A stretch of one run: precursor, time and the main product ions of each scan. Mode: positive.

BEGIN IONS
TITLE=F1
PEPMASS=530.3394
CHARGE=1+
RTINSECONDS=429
221.043 100
222.119 11
291.193 3
292.226 7
347.271 5
405.312 4
440.442 6
449.303 4
453.452 4
463.317 5
467.257 6
485.324 14
494.305 6
498.216 7
512.299 17
513.268 21
521.843 4
END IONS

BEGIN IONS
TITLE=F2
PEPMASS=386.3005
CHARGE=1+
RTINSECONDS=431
163.133 2
183.152 5
185.116 4
203.778 2
210.182 8
241.272 8
248.095 2
249.207 3
251.240 2
267.319 7
268.228 4
270.047 2
274.328 3
275.340 21
276.243 80
277.128 4
285.251 2
288.273 3
294.264 42
302.099 5
304.196 2
305.243 9
307.160 2
309.199 4
323.137 74
324.148 2
327.256 4
330.221 4
339.381 7
341.141 100
342.328 2
350.271 20
353.928 3
359.257 2
368.337 64
369.320 15
END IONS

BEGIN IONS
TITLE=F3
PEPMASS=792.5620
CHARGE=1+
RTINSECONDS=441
184.023 3
308.986 5
389.354 2
457.213 2
465.301 2
509.140 3
518.346 2
528.307 4
543.447 5
577.334 2
601.504 4
605.664 8
606.660 9
607.582 85
608.840 3
609.817 3
633.263 5
636.547 3
649.626 11
651.555 100
652.454 12
653.069 2
662.529 2
669.469 2
692.415 3
694.581 7
705.517 11
709.725 5
729.290 5
732.692 2
734.638 6
748.476 9
749.218 3
758.684 3
774.522 13
775.538 4
END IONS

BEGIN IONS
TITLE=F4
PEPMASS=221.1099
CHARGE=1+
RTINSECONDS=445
83.082 6
139.034 7
161.177 35
165.089 34
175.201 18
176.094 6
177.195 10
179.024 9
186.225 13
191.214 4
203.237 100
204.089 17
END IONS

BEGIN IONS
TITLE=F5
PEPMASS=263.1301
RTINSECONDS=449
81.075 1
111.086 1
135.070 3
147.059 4
149.129 8
151.001 2
161.133 1
163.141 6
165.203 2
167.185 2
170.108 7
175.124 4
179.182 2
180.085 28
181.136 3
189.112 2
193.217 2
195.133 2
201.125 1
203.215 7
204.153 4
206.023 36
207.169 4
217.170 8
221.057 4
221.970 2
227.221 7
231.196 1
235.106 4
245.165 39
246.048 100
END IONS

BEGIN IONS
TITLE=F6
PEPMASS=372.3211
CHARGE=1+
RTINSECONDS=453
129.028 7
130.015 2
147.014 11
148.159 2
208.133 2
213.010 3
220.131 2
239.198 2
241.204 2
242.225 7
259.177 14
260.147 28
263.026 2
267.155 3
269.141 5
277.015 3
286.910 2
291.256 2
295.209 5
296.231 2
299.365 3
308.139 2
309.274 33
312.144 8
314.209 5
326.089 5
327.072 100
327.686 2
328.962 5
334.304 34
336.189 9
340.157 2
344.253 7
354.294 15
355.097 11
356.043 42
END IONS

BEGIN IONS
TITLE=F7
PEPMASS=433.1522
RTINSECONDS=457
99.008 1
159.137 1
162.953 1
189.198 1
204.867 1
208.891 6
210.942 9
212.936 2
215.144 7
221.030 2
223.090 7
233.044 2
235.153 1
239.112 3
244.953 9
249.055 2
265.060 2
266.095 1
271.215 4
279.077 20
318.932 12
320.894 100
322.834 59
335.095 10
370.148 1
373.126 2
375.200 2
377.092 69
388.335 2
397.154 2
401.387 2
415.184 33
416.206 2
416.944 1
433.147 73
END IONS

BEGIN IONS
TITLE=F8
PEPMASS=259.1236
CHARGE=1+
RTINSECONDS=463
121.128 4
130.171 2
131.113 7
145.095 2
149.026 1
157.153 2
161.129 22
163.161 3
165.143 3
171.066 10
173.149 7
175.197 34
183.078 4
185.101 18
189.009 2
196.105 2
199.150 21
201.057 5
203.094 16
213.267 4
215.147 12
217.197 2
222.997 3
231.157 7
241.140 100
242.176 21
243.259 3
END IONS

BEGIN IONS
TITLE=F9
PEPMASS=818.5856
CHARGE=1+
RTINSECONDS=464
263.037 2
341.224 2
349.185 1
386.286 2
477.196 2
483.438 1
484.210 1
500.331 3
562.284 1
587.427 2
618.071 2
633.608 100
634.399 3
668.338 3
690.271 3
701.280 3
713.600 2
720.497 2
728.391 3
729.337 1
731.598 18
733.690 5
741.584 2
749.542 2
757.539 2
758.337 3
760.796 1
761.757 2
765.626 1
773.338 5
775.472 3
782.307 4
783.463 6
787.115 4
800.521 4
801.430 2
END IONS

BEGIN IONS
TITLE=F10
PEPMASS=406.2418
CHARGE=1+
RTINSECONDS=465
98.991 2
113.009 2
144.137 1
157.061 3
182.165 1
187.161 7
199.205 2
201.226 4
208.249 1
213.027 1
219.154 3
258.003 1
265.123 15
276.137 34
277.143 1
285.240 2
322.138 3
323.153 5
329.410 2
332.284 3
334.261 1
343.208 100
346.345 3
361.247 84
362.183 2
362.822 1
366.449 1
370.113 1
371.317 3
374.191 7
388.119 32
389.270 27
397.202 2
END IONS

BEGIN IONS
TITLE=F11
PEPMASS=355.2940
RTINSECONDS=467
157.185 3
161.028 3
170.150 3
175.078 3
176.057 4
187.204 3
197.168 3
199.101 4
211.035 2
219.102 2
220.249 2
224.093 4
237.196 3
239.283 5
249.196 4
252.202 2
255.132 14
257.285 10
259.278 2
265.264 2
267.051 12
268.088 5
270.987 3
275.280 11
276.299 15
277.243 3
281.129 4
285.085 2
292.364 26
295.128 4
297.089 5
299.112 2
310.262 100
323.308 7
337.246 24
338.329 9
END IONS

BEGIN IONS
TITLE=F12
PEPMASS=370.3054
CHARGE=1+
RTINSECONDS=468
171.163 4
194.116 5
234.149 5
328.080 20
332.217 5
334.234 100
352.103 4
363.377 4
END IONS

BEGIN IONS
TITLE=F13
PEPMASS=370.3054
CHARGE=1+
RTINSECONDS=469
136.106 2
161.882 3
175.008 2
194.142 3
194.992 2
203.154 2
213.033 2
256.131 2
257.298 2
265.288 4
284.966 6
287.283 2
289.055 6
292.222 3
294.244 6
295.076 3
296.005 4
299.172 4
307.224 16
309.225 2
310.126 9
311.145 3
312.130 21
316.223 4
325.174 52
326.146 5
327.261 4
327.968 7
329.050 2
332.237 4
334.211 100
335.193 8
338.301 5
342.103 4
352.217 27
353.225 27
END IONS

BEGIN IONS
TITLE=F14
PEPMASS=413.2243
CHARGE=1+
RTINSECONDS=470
101.060 1
111.044 1
221.110 11
222.113 1
249.078 1
395.185 1
413.225 100
END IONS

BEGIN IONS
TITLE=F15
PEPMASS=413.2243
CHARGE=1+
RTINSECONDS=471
111.008 3
128.980 10
157.094 2
203.138 3
221.032 7
222.060 2
226.125 3
233.176 2
240.177 2
254.133 2
255.164 18
263.171 11
269.125 19
273.153 12
277.120 2
279.188 4
287.154 7
292.353 3
304.176 2
313.362 3
314.346 2
324.339 4
324.994 2
327.853 2
341.284 8
349.345 2
350.278 4
352.220 6
354.332 3
355.127 3
368.104 26
368.943 5
377.273 3
380.189 2
395.283 100
396.293 9
END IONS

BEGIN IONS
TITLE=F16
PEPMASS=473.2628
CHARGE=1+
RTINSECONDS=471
155.007 22
180.141 24
184.887 32
188.979 22
221.110 68
222.114 41
227.094 26
233.083 70
235.080 62
253.781 26
360.148 50
361.151 100
362.147 30
END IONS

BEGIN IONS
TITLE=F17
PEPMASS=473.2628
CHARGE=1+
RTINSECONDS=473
221.199 5
233.097 6
233.927 4
240.047 3
248.201 3
249.134 4
253.104 5
265.085 4
266.048 5
284.192 3
287.078 6
309.178 7
315.110 3
337.067 3
346.713 5
351.412 4
360.441 3
361.255 5
371.016 3
374.196 5
378.773 4
391.341 5
410.174 7
412.997 5
415.162 20
417.289 9
428.212 25
429.096 9
429.952 3
437.463 4
441.159 3
445.332 4
446.139 5
453.072 3
455.244 100
456.173 25
END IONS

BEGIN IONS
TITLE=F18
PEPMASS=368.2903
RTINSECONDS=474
102.103 16
128.953 43
156.991 22
165.061 18
194.117 18
239.949 17
248.210 18
305.212 25
309.206 37
332.219 100
END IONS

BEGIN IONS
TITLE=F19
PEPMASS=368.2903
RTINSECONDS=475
127.089 5
138.154 3
139.105 4
150.107 3
152.067 4
159.091 5
171.126 5
181.089 3
186.112 3
207.131 5
209.012 4
228.277 7
235.255 4
250.080 6
252.170 11
277.241 6
281.839 3
283.877 6
287.248 4
289.306 4
305.281 20
309.286 18
310.222 41
310.841 3
312.741 4
322.095 3
323.148 100
324.116 12
324.827 6
326.135 4
327.117 11
332.259 20
334.270 3
336.341 22
350.320 57
351.266 55
END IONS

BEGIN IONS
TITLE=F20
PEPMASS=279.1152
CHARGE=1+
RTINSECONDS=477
95.113 8
123.134 5
124.046 4
129.040 5
132.988 7
137.115 6
147.092 13
149.102 10
151.114 6
161.068 11
163.116 14
164.049 4
165.156 7
170.119 4
171.183 5
175.113 5
177.155 6
179.144 4
180.005 4
181.175 5
187.205 5
193.192 6
195.195 8
196.052 10
205.101 11
208.019 13
209.196 12
215.220 6
219.224 7
237.236 10
243.165 44
244.219 14
251.142 4
260.245 5
261.227 100
262.117 69
END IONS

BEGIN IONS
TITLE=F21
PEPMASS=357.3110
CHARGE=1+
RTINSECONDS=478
113.091 1
115.044 5
132.956 2
144.052 1
155.061 2
170.208 1
172.033 33
187.207 2
195.998 3
212.236 7
213.232 1
217.201 1
226.958 4
233.073 2
241.110 1
245.053 17
269.103 1
274.057 1
276.221 8
292.188 4
294.274 32
297.300 2
301.061 1
312.206 100
313.076 2
314.225 2
322.353 2
329.055 1
339.238 19
340.161 5
END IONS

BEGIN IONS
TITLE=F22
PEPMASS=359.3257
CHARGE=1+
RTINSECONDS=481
123.086 1
173.174 2
182.193 2
185.141 10
193.115 1
210.093 14
213.182 1
240.217 16
247.055 1
261.169 2
270.164 1
271.161 1
278.311 7
294.274 5
296.269 32
299.137 2
311.309 1
312.328 6
314.168 100
322.979 1
324.248 2
327.218 2
341.219 18
342.169 10
END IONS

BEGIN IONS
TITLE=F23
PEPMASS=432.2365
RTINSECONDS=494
98.984 100
133.888 1
137.830 1
146.032 1
157.851 1
177.983 1
193.859 1
194.195 1
208.953 21
209.956 3
210.950 24
212.948 4
235.081 4
244.998 2
261.021 1
270.019 2
316.067 1
320.918 4
320.991 1
322.916 4
331.131 2
339.037 1
347.297 1
361.023 1
362.026 2
377.090 2
387.192 4
405.104 1
414.229 2
END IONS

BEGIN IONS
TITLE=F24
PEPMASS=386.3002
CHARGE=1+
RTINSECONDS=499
170.177 3
190.138 1
196.121 3
203.146 1
211.216 1
219.268 1
233.179 2
240.179 2
244.288 1
256.154 1
260.177 3
272.287 1
276.319 12
287.280 1
292.258 3
294.335 5
305.287 10
306.304 2
323.204 100
326.235 4
327.664 2
328.323 4
334.666 2
340.353 2
341.256 35
350.195 2
351.310 2
357.317 2
368.247 22
369.243 6
END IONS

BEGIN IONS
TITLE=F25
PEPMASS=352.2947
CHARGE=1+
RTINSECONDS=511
104.047 1
106.846 1
128.953 6
159.065 3
168.082 1
178.039 2
179.040 1
190.144 1
194.114 2
204.056 5
205.060 6
233.085 2
234.086 5
263.124 2
270.016 1
270.241 2
296.901 1
316.165 15
317.148 5
334.175 100
335.162 2
END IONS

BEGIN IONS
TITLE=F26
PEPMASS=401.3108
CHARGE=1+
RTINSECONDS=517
133.090 3
159.007 5
171.159 4
179.126 7
181.176 3
201.106 4
219.225 7
228.113 3
229.256 6
233.106 8
236.113 15
241.846 5
243.202 9
249.128 5
261.154 3
271.219 4
283.284 4
289.233 4
292.167 4
299.130 4
301.267 8
303.104 3
316.171 5
318.252 4
325.008 3
327.265 4
328.276 9
343.194 10
356.286 13
357.054 8
359.186 3
365.254 39
366.343 3
369.219 5
383.212 100
384.309 26
END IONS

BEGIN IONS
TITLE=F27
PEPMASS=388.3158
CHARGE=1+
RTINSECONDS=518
109.100 2
121.104 1
128.954 3
161.131 2
163.074 5
175.015 12
176.018 5
180.060 2
180.173 1
180.957 1
209.053 2
231.078 5
232.082 5
253.214 2
261.220 7
275.066 5
276.070 6
278.248 3
279.230 5
296.260 2
331.129 27
331.675 1
332.133 100
341.206 2
352.246 5
362.440 2
END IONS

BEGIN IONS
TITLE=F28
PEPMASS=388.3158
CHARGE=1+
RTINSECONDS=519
152.181 1
163.062 7
211.258 2
221.089 1
233.096 1
238.037 1
251.258 2
264.228 1
267.121 1
278.226 54
294.240 4
296.206 51
302.898 1
312.384 2
325.332 14
328.182 2
330.227 2
331.167 28
332.116 89
333.045 3
342.169 5
343.272 100
344.032 2
346.086 1
352.210 6
370.229 13
371.378 3
388.317 12
END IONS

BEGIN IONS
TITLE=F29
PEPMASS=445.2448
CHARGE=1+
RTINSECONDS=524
133.947 2
155.077 4
205.034 3
208.179 2
224.121 2
233.131 4
301.266 3
307.242 3
326.368 2
340.922 4
343.118 2
343.913 3
359.380 2
360.037 14
360.662 2
362.267 3
368.331 2
372.183 2
382.233 4
383.231 5
385.197 7
387.177 2
388.269 3
389.279 2
399.224 9
400.216 6
400.918 3
403.230 3
409.250 7
411.352 2
413.305 17
417.709 3
427.278 100
428.298 13
429.213 41
430.224 2
END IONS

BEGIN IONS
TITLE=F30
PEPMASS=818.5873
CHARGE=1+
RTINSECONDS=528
421.088 2
489.367 2
490.350 2
515.955 2
561.369 1
631.735 3
633.703 100
645.470 1
657.286 2
677.813 1
680.702 2
685.598 2
720.699 10
729.510 4
730.399 1
731.571 9
733.790 2
736.751 2
738.382 2
744.173 2
765.636 3
774.286 2
780.094 1
782.596 5
783.419 24
788.052 3
800.658 16
801.800 5
END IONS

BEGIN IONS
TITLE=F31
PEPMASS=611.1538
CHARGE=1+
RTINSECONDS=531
280.975 1
355.058 17
355.997 23
372.155 2
423.027 2
426.337 3
499.145 1
555.115 100
556.227 1
567.058 1
578.119 2
593.191 2
END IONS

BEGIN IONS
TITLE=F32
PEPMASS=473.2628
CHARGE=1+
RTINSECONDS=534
181.010 5
224.085 4
233.071 8
235.058 8
249.138 7
251.034 5
271.205 4
277.121 8
279.098 11
311.039 5
319.103 4
327.067 7
338.365 10
350.361 7
361.147 5
387.938 9
389.049 4
391.009 5
392.174 8
399.487 4
403.662 11
410.258 6
414.984 19
417.232 6
427.274 13
428.284 30
430.255 7
431.119 5
437.373 7
439.122 4
441.326 10
446.156 12
454.454 10
455.316 100
456.135 51
473.265 70
END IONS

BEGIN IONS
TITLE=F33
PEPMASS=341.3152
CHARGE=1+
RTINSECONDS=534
95.085 8
97.101 2
109.101 4
128.953 17
133.900 1
136.052 3
137.140 1
138.010 2
140.026 1
165.798 1
168.855 1
170.095 4
171.104 4
179.062 7
206.073 36
207.079 2
213.899 1
240.034 2
258.044 100
259.047 7
280.063 2
287.129 9
292.225 1
323.107 13
323.216 3
324.092 3
324.986 7
END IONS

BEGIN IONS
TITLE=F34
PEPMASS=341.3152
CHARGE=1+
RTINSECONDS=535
85.102 5
95.031 7
97.136 6
111.096 5
128.965 8
135.996 3
169.962 11
177.064 4
191.143 3
199.019 4
204.100 8
206.050 15
207.125 5
207.954 6
211.172 4
212.077 5
223.053 3
245.083 4
247.030 4
256.902 5
257.994 71
267.171 22
270.272 7
278.181 11
281.251 6
285.018 5
296.154 10
297.010 12
297.870 4
299.011 6
305.306 5
309.208 5
323.154 100
324.119 52
324.879 5
326.201 11
END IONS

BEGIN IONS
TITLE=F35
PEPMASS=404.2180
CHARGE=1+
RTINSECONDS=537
128.953 9
140.026 8
170.096 5
206.072 17
221.110 9
222.114 3
230.261 3
260.291 3
265.226 8
321.172 100
369.073 3
370.193 6
386.144 16
387.218 49
END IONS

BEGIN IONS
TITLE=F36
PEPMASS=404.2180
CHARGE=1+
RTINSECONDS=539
169.929 3
178.961 6
188.090 3
191.063 3
199.222 5
201.114 13
206.100 3
215.182 11
229.191 5
235.276 7
245.266 3
251.120 9
254.200 5
255.264 4
261.325 4
264.287 3
270.302 3
274.067 6
299.327 5
302.291 5
309.366 3
317.242 5
321.227 65
341.340 18
344.263 7
345.993 7
358.233 8
359.230 27
371.198 6
372.250 4
374.176 6
385.196 3
386.268 48
387.218 91
395.379 17
404.222 100
END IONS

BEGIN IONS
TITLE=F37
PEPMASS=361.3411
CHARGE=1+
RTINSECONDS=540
128.953 53
142.027 14
154.843 14
193.912 17
200.143 27
206.075 19
208.068 20
221.824 15
226.216 100
233.083 20
244.022 17
278.131 23
278.190 26
279.193 33
329.231 53
338.328 15
343.266 21
344.178 49
344.244 19
359.232 27
END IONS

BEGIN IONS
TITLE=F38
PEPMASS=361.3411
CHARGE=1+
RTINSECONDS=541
125.086 1
226.226 3
227.111 2
248.077 3
249.224 1
262.214 2
276.296 1
278.121 1
278.835 2
288.296 2
289.247 3
298.335 2
301.342 2
315.175 3
316.271 100
317.134 2
318.986 2
320.009 2
325.250 3
326.239 1
328.223 2
329.163 11
343.250 16
344.244 6
359.387 2
END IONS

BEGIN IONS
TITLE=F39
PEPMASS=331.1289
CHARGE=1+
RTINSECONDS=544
101.114 4
141.067 1
175.050 67
181.010 8
227.101 14
227.907 1
231.003 65
245.085 1
252.946 13
254.995 4
260.255 2
271.274 2
272.055 2
275.014 100
276.049 3
285.969 4
313.156 11
END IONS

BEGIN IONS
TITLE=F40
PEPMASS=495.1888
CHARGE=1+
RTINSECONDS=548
294.208 1
313.122 2
369.173 17
385.196 2
395.374 1
410.117 1
437.328 2
439.105 100
440.080 2
450.266 2
477.141 3
END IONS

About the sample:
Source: Mus musculus
Acquired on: LTQ Orbitrap Velos
Preparation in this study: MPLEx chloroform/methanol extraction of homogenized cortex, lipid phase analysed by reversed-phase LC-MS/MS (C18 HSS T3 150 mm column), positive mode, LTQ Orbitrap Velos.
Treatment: West Nile virus E218A mutant
Extract: MPLEx chloroform/methanol, lipid phase
Time: 1 days
Strain: C57BL/6J
Method: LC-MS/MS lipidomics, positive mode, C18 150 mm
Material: brain cortex
Title: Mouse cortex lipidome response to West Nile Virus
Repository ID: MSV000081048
